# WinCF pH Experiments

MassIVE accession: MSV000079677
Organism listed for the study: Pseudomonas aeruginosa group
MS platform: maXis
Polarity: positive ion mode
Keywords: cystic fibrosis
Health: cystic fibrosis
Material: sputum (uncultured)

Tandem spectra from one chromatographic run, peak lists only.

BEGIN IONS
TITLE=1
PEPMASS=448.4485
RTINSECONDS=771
111.0901 10
124.0846 8
133.0902 9
179.1068 7
210.2123 6
212.2461 9
218.0979 6
226.1855 8
231.0695 7
263.0688 7
270.2748 6
350.4121 7
357.0742 4
391.2820 6
391.3139 7
401.3374 7
403.1353 7
420.4510 6
421.2381 7
432.8792 4
445.3626 5
445.4580 5
446.3280 4
446.4330 5
446.9329 9
448.4483 100
END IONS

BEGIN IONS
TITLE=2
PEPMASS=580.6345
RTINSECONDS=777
128.1494 7
155.1796 7
164.9383 10
165.1145 7
173.9785 7
221.0204 7
251.2477 7
254.2821 94
255.2849 27
256.2592 10
268.2999 45
269.3033 18
282.3127 100
283.3183 21
286.3062 10
292.2265 8
296.3307 12
298.3089 15
311.2915 22
312.3221 19
352.4143 7
380.4138 7
386.2983 8
492.5494 25
493.5565 17
511.5651 22
526.5377 7
536.5663 11
537.5739 20
560.5695 7
562.5957 16
577.6127 7
578.5270 7
578.6136 7
578.6770 8
580.6309 18
END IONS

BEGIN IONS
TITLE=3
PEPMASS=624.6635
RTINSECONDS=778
124.0009 8
135.1440 8
144.1033 8
155.1821 7
190.1118 7
212.2063 8
224.1402 7
236.2375 7
252.2652 29
253.2601 7
254.2833 25
255.2915 10
264.2674 100
265.2696 28
268.2964 8
282.2796 20
282.3116 41
283.3188 8
284.2877 9
296.3297 21
340.3691 8
349.2552 8
354.3799 8
383.3454 7
395.2296 9
411.3472 9
439.3606 8
493.5493 10
494.5539 9
510.5528 10
520.5770 24
522.5980 11
604.6189 11
621.7203 8
622.0168 12
622.6262 9
END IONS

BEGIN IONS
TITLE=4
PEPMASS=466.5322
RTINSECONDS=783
124.0895 7
127.0833 10
186.1858 9
213.1021 11
214.1538 7
215.2081 6
217.0667 6
226.2486 8
228.2329 9
230.2765 8
240.2757 11
242.2432 7
243.2901 5
244.2610 11
254.2831 16
267.0406 7
268.3008 8
270.2825 6
270.3086 6
280.9642 6
282.0749 7
283.9508 6
296.3288 7
314.3609 10
322.1552 8
327.2845 7
341.2647 6
371.2811 7
402.3990 7
404.1514 7
447.2037 6
450.5118 14
451.1849 7
451.5001 6
464.2788 9
466.5304 100
END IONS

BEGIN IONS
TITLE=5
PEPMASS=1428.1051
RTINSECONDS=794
104.1020 9
132.0289 5
184.0730 18
184.1141 8
185.0945 7
600.8181 10
608.1979 6
613.8188 5
629.4299 5
641.7778 4
672.4866 5
675.5293 4
687.8990 4
703.5707 100
703.6800 6
703.7601 4
703.9183 6
704.5739 64
705.5830 16
705.7707 5
706.6044 6
707.5355 6
708.1331 4
709.0009 4
725.5649 6
735.5557 8
742.5157 6
760.5690 7
779.5271 4
782.5658 6
860.7698 7
1022.8359 8
1162.2449 7
1164.7400 6
1275.1719 6
1306.8179 7
END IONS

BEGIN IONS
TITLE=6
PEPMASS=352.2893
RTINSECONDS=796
107.0860 2
109.1009 2
121.1008 2
124.0879 2
125.0008 8
150.0648 3
150.9720 2
153.8701 2
163.1453 2
167.0358 2
172.0856 2
184.0722 100
185.0756 14
186.0750 3
216.9262 2
227.1172 2
227.7617 3
229.1497 2
230.1381 15
230.1723 2
231.1362 2
236.2304 2
250.1526 3
264.1446 3
264.2665 68
264.7620 2
265.2701 8
268.0681 4
296.1433 2
332.1789 2
338.3553 2
350.1941 2
END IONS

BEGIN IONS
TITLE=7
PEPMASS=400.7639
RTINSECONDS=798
118.9929 7
129.8818 8
163.1516 6
182.0514 7
184.0273 9
184.0717 100
184.1148 6
185.0740 8
195.0610 6
198.0792 7
206.0526 9
226.0454 7
237.1026 6
237.9931 7
241.0928 7
242.0645 8
243.0829 7
253.1312 6
256.2629 10
274.0146 8
286.1462 7
287.1478 6
293.1503 18
294.1551 7
295.1469 8
310.1745 7
321.2195 6
331.2166 11
345.1578 6
357.2304 10
362.2482 6
370.7496 6
375.1796 6
379.2363 8
380.2657 6
388.7492 6
END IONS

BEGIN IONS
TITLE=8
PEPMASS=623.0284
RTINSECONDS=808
112.0860 28
146.0549 29
173.0911 32
209.9771 37
218.1108 34
257.1555 36
271.0022 32
308.8873 30
312.3380 28
313.1501 30
329.9550 31
331.1909 31
376.3622 39
393.9707 29
394.1799 29
403.2372 31
433.0304 33
442.8934 33
455.9884 61
457.9833 32
470.7650 36
471.3647 34
494.9173 33
503.8100 29
521.9692 29
530.7617 29
534.9418 29
536.8607 37
540.0014 72
541.0415 37
542.0083 29
544.2087 33
546.7342 36
558.0164 39
571.3840 33
623.0303 100
END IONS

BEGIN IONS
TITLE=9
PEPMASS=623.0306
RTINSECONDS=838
104.9149 12
168.0009 13
218.9278 15
230.9772 10
232.0358 11
325.0736 12
335.2478 16
364.9509 18
370.8375 11
393.9792 35
405.0197 21
413.2499 11
413.9735 11
415.9617 14
418.0237 15
426.9058 12
427.9044 11
443.2661 15
444.8033 14
453.8962 11
454.9301 12
455.9907 17
459.8956 13
475.9896 10
476.0504 10
477.9891 30
478.9693 11
512.7462 10
540.0010 23
541.0086 10
552.7327 15
558.0143 18
560.2446 12
563.0759 19
617.3211 12
623.0306 100
END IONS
